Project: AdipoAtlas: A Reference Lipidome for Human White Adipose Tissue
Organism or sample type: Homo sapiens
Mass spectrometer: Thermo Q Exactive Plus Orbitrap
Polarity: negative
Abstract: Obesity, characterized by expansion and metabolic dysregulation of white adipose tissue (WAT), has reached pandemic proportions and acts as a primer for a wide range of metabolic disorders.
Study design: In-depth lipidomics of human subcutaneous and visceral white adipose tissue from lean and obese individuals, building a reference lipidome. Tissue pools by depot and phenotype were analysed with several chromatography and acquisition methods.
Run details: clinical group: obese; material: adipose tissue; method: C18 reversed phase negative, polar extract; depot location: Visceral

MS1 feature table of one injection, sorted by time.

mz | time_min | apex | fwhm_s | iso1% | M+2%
441.207 | 8.55 | 8.0e4 | 17 | 20 | -
391.252 | 8.55 | 6.3e4 | 9 | 30 | -
636.349 | 8.56 | 1.4e5 | 15 | 32 | -
398.132 | 8.56 | 5.3e4 | 11 | - | -
134.866 | 8.57 | 3.7e5 | 7 | - | -
551.183 | 8.57 | 5.0e4 | 12 | - | -
204.124 | 8.57 | 4.4e4 | 17 | - | -
329.249 | 8.58 | 4.8e5 | 9 | 24 | -
477.178 | 8.58 | 1.8e5 | 12 | 22 | -
642.396 | 8.58 | 8.7e4 | 8 | - | -
391.262 | 8.58 | 5.7e4 | 6 | 27 | -
569.365 | 8.59 | 3.1e5 | 15 | 18 | 3
409.191 | 8.59 | 2.1e5 | 11 | - | -
545.166 | 8.59 | 1.5e5 | 13 | 25 | -
413.212 | 8.59 | 1.3e5 | 15 | - | -
347.220 | 8.59 | 1.1e5 | 11 | 22 | -
461.201 | 8.59 | 1.1e5 | 13 | 30 | 15
415.208 | 8.59 | 1.1e5 | 9 | 20 | -
393.213 | 8.59 | 8.7e4 | 11 | 24 | 15
483.195 | 8.59 | 5.6e4 | 11 | 24 | -
350.245 | 8.59 | 4.5e4 | 9 | - | -
427.163 | 8.61 | 5.3e4 | 11 | - | -
349.242 | 8.62 | 2.5e5 | 9 | - | -
379.158 | 8.62 | 9.2e4 | 9 | - | -
410.194 | 8.64 | 4.9e4 | 9 | - | -
294.953 | 8.66 | 1.3e5 | 6 | - | -
419.180 | 8.67 | 1.7e5 | 12 | 31 | -
704.337 | 8.67 | 6.1e4 | 16 | - | -
597.176 | 8.67 | 4.2e4 | 16 | - | -
480.309 | 8.68 | 1.8e5 | 11 | 26 | -
737.427 | 8.70 | 4.0e4 | 9 | - | -
739.443 | 8.72 | 6.8e4 | 8 | 48 | -
504.442 | 8.72 | 5.1e4 | 10 | 40 | -
396.218 | 8.79 | 7.7e5 | 10 | 25 | 4
134.865 | 8.81 | 9.8e5 | 7 | - | -
294.953 | 8.82 | 2.1e5 | 9 | - | -
391.262 | 8.83 | 4.4e4 | 7 | - | -
232.915 | 8.96 | 1.5e5 | 82 | - | -
288.937 | 8.98 | 1.0e5 | 27 | - | -
310.931 | 8.99 | 7.2e5 | 24 | - | -
256.955 | 9.03 | 9.3e4 | 17 | - | -
172.958 | 9.03 | 5.0e4 | 7 | - | -
438.874 | 9.04 | 5.3e4 | 72 | - | -
164.927 | 9.08 | 2.9e5 | 437 | - | -
385.296 | 9.08 | 4.9e4 | 10 | - | -
474.380 | 9.09 | 1.3e5 | 9 | - | -
464.351 | 9.09 | 4.4e4 | 9 | - | -
516.442 | 9.10 | 8.5e4 | 11 | 38 | -
134.865 | 9.11 | 9.9e5 | 21 | - | -
329.249 | 9.14 | 2.9e5 | 10 | 28 | -
419.180 | 9.16 | 1.2e5 | 10 | - | -
305.249 | 9.22 | 1.4e5 | 10 | 23 | -
539.102 | 9.22 | 5.8e4 | 10 | - | -
509.190 | 9.27 | 6.8e4 | 8 | 37 | -
541.099 | 9.27 | 4.5e4 | 9 | 28 | -
355.264 | 9.28 | 4.4e4 | 10 | - | -
300.902 | 9.29 | 1.4e5 | 81 | - | -
426.343 | 9.30 | 4.5e4 | 6 | - | -
134.865 | 9.31 | 1.1e6 | 12 | - | -
311.934 | 9.31 | 5.2e4 | 78 | - | -
666.842 | 9.31 | 4.2e4 | 34 | - | -
566.903 | 9.31 | 4.1e4 | 64 | - | -
418.337 | 9.32 | 6.0e4 | 9 | - | -
470.366 | 9.33 | 9.2e4 | 10 | - | -
157.012 | 9.33 | 8.4e4 | 291 | - | -
244.888 | 9.33 | 6.4e4 | 198 | - | -
598.855 | 9.34 | 6.5e4 | 63 | - | -
542.328 | 9.34 | 4.1e4 | 9 | - | -
134.865 | 9.35 | 1.1e6 | 8 | - | -
173.926 | 9.35 | 7.2e4 | 74 | - | -
242.176 | 9.36 | 4.3e4 | 9 | - | -
650.868 | 9.37 | 1.3e5 | 63 | 13 | -
288.936 | 9.37 | 1.2e5 | 48 | 17 | -
656.885 | 9.37 | 6.7e4 | 37 | - | -
644.851 | 9.38 | 1.1e5 | 58 | - | -
342.309 | 9.38 | 8.1e4 | 10 | - | -
443.349 | 9.38 | 7.7e4 | 11 | - | -
718.856 | 9.38 | 7.1e4 | 32 | - | -
712.839 | 9.38 | 6.0e4 | 34 | - | -
536.884 | 9.38 | 5.6e4 | 66 | - | -
628.873 | 9.38 | 4.4e4 | 34 | - | -
405.268 | 9.41 | 1.0e5 | 10 | 27 | -
430.928 | 9.41 | 8.9e4 | 73 | - | -
560.886 | 9.41 | 5.1e4 | 68 | - | -
341.306 | 9.41 | 3.3e5 | 10 | - | -
409.293 | 9.42 | 5.2e4 | 8 | - | -
304.914 | 9.47 | 2.3e5 | 77 | - | -
216.937 | 9.47 | 6.1e4 | 74 | - | -
506.861 | 9.47 | 4.2e4 | 64 | - | -
424.912 | 9.47 | 7.6e4 | 73 | - | -
170.944 | 9.47 | 6.7e4 | 87 | - | -
462.880 | 9.48 | 7.5e4 | 75 | - | -
333.938 | 9.48 | 7.3e4 | 79 | - | -
464.314 | 9.51 | 1.9e5 | 11 | - | -
327.921 | 9.52 | 4.6e4 | 73 | - | -
217.865 | 9.54 | 4.0e4 | 61 | - | -
395.908 | 9.54 | 5.2e4 | 72 | - | -
234.761 | 9.55 | 8.6e4 | 43 | - | -
227.967 | 9.55 | 6.3e4 | 77 | - | -
376.903 | 9.55 | 5.7e4 | 76 | - | -
444.891 | 9.55 | 5.2e4 | 26 | - | -
228.903 | 9.55 | 4.6e4 | 64 | - | -
446.906 | 9.56 | 5.0e5 | 74 | - | -
368.889 | 9.56 | 1.9e5 | 75 | - | -
508.876 | 9.56 | 1.8e5 | 71 | - | -
504.864 | 9.56 | 1.1e5 | 63 | - | -
352.912 | 9.56 | 6.4e4 | 71 | - | -
402.885 | 9.56 | 5.5e4 | 63 | - | -
465.318 | 9.56 | 4.6e4 | 12 | - | -
514.893 | 9.57 | 3.9e5 | 72 | - | -
362.941 | 9.57 | 3.2e5 | 72 | - | -
129.976 | 9.57 | 2.8e5 | 121 | - | -
582.881 | 9.57 | 2.4e5 | 65 | - | -
576.864 | 9.57 | 1.5e5 | 70 | - | -
588.898 | 9.57 | 1.4e5 | 64 | - | -
436.877 | 9.57 | 1.3e5 | 73 | - | -
308.916 | 9.57 | 1.0e5 | 79 | - | -
530.867 | 9.57 | 8.0e4 | 66 | - | -
588.837 | 9.57 | 5.2e4 | 30 | - | -
401.925 | 9.57 | 4.4e4 | 71 | - | -
378.918 | 9.58 | 9.0e5 | 75 | - | -
451.343 | 9.58 | 3.5e5 | 10 | - | -
372.901 | 9.58 | 1.6e5 | 75 | - | -
572.852 | 9.58 | 8.4e4 | 64 | - | -
370.887 | 9.58 | 7.6e4 | 68 | - | -
498.916 | 9.58 | 6.4e4 | 62 | - | -
225.897 | 9.58 | 5.0e4 | 39 | - | -
284.925 | 9.58 | 4.5e4 | 74 | - | -
296.951 | 9.58 | 4.0e4 | 72 | - | -
440.889 | 9.59 | 2.1e5 | 72 | 12 | -
492.899 | 9.60 | 6.7e4 | 71 | - | -
452.346 | 9.60 | 1.0e5 | 9 | 16 | -
510.881 | 9.60 | 9.2e4 | 74 | - | -
306.919 | 9.61 | 3.0e5 | 78 | - | -
520.910 | 9.61 | 2.3e5 | 73 | - | -
374.906 | 9.61 | 1.6e5 | 78 | - | -
119.947 | 9.61 | 9.4e4 | 205 | - | -
578.869 | 9.61 | 7.4e4 | 64 | - | -
228.963 | 9.61 | 6.6e4 | 80 | - | -
197.963 | 9.61 | 6.0e4 | 78 | - | -
364.938 | 9.61 | 4.7e4 | 73 | - | -
298.887 | 9.61 | 4.3e4 | 67 | - | -
519.330 | 9.61 | 4.0e4 | 8 | - | -
452.923 | 9.62 | 3.5e5 | 77 | - | -
468.897 | 9.62 | 7.8e4 | 75 | - | -
328.904 | 9.62 | 5.5e4 | 75 | - | -
154.919 | 9.62 | 5.4e4 | 204 | - | -
640.839 | 9.62 | 4.4e4 | 53 | - | -
294.953 | 9.63 | 2.6e5 | 67 | - | -
240.929 | 9.63 | 1.0e5 | 79 | - | -
394.891 | 9.63 | 9.2e4 | 76 | - | -
234.912 | 9.63 | 5.2e4 | 79 | - | -
238.932 | 9.65 | 2.6e5 | 86 | - | -
447.909 | 9.65 | 4.1e4 | 66 | - | -
296.890 | 9.66 | 6.8e4 | 69 | - | -
243.953 | 9.66 | 4.6e4 | 33 | - | -
166.924 | 9.67 | 9.7e4 | 422 | - | -
520.849 | 9.67 | 6.5e4 | 65 | - | -
356.924 | 9.67 | 6.1e4 | 75 | - | -
259.934 | 9.67 | 5.7e4 | 75 | - | -
102.957 | 9.67 | 3.6e5 | 212 | - | -
312.875 | 9.67 | 4.8e4 | 84 | - | -
442.894 | 9.68 | 1.3e5 | 74 | - | -
396.891 | 9.68 | 6.6e4 | 72 | - | -
265.951 | 9.69 | 5.4e4 | 70 | - | -
379.922 | 9.71 | 6.7e4 | 73 | - | -
148.950 | 9.71 | 6.2e4 | 79 | - | -
302.899 | 9.72 | 5.2e4 | 75 | - | -
305.249 | 9.73 | 1.2e5 | 10 | - | -
215.868 | 9.73 | 6.7e4 | 36 | - | -
136.872 | 9.75 | 5.9e4 | 31 | - | -
239.949 | 9.77 | 5.5e4 | 32 | - | -
169.833 | 9.79 | 4.4e4 | 37 | - | -
372.312 | 9.81 | 5.3e4 | 10 | 27 | -
543.291 | 9.82 | 3.0e5 | 10 | 27 | 5
475.304 | 9.82 | 2.8e5 | 10 | - | -
611.279 | 9.82 | 1.3e5 | 10 | 34 | -
679.266 | 9.82 | 9.4e4 | 9 | 30 | -
747.254 | 9.82 | 6.1e4 | 7 | 32 | -
167.837 | 9.82 | 5.7e4 | 35 | - | -
533.263 | 9.82 | 5.4e4 | 11 | - | -
741.237 | 9.82 | 4.7e4 | 7 | 33 | -
605.262 | 9.84 | 5.2e4 | 9 | 31 | -
537.274 | 9.84 | 4.2e4 | 9 | - | -
407.317 | 9.85 | 1.1e6 | 9 | 26 | 4
331.264 | 9.85 | 3.4e5 | 9 | 24 | -
673.249 | 9.85 | 5.8e4 | 9 | 34 | -
476.307 | 9.86 | 8.5e4 | 11 | - | -
139.040 | 9.86 | 7.5e4 | 10 | - | -
134.866 | 9.87 | 4.1e5 | 8 | - | -
421.245 | 9.89 | 1.6e5 | 12 | 23 | 10
170.833 | 9.89 | 5.4e4 | 33 | - | -
519.143 | 9.94 | 5.2e4 | 11 | 26 | 86
158.975 | 9.95 | 1.2e6 | 3 | - | -
134.865 | 9.96 | 1.2e6 | 36 | - | -
499.364 | 9.97 | 4.0e4 | 11 | 39 | -
384.161 | 9.98 | 1.2e5 | 7 | 14 | -
389.212 | 9.98 | 1.0e5 | 8 | 28 | -
725.128 | 9.98 | 4.7e4 | 9 | 30 | -
467.338 | 9.99 | 3.3e5 | 7 | 33 | -
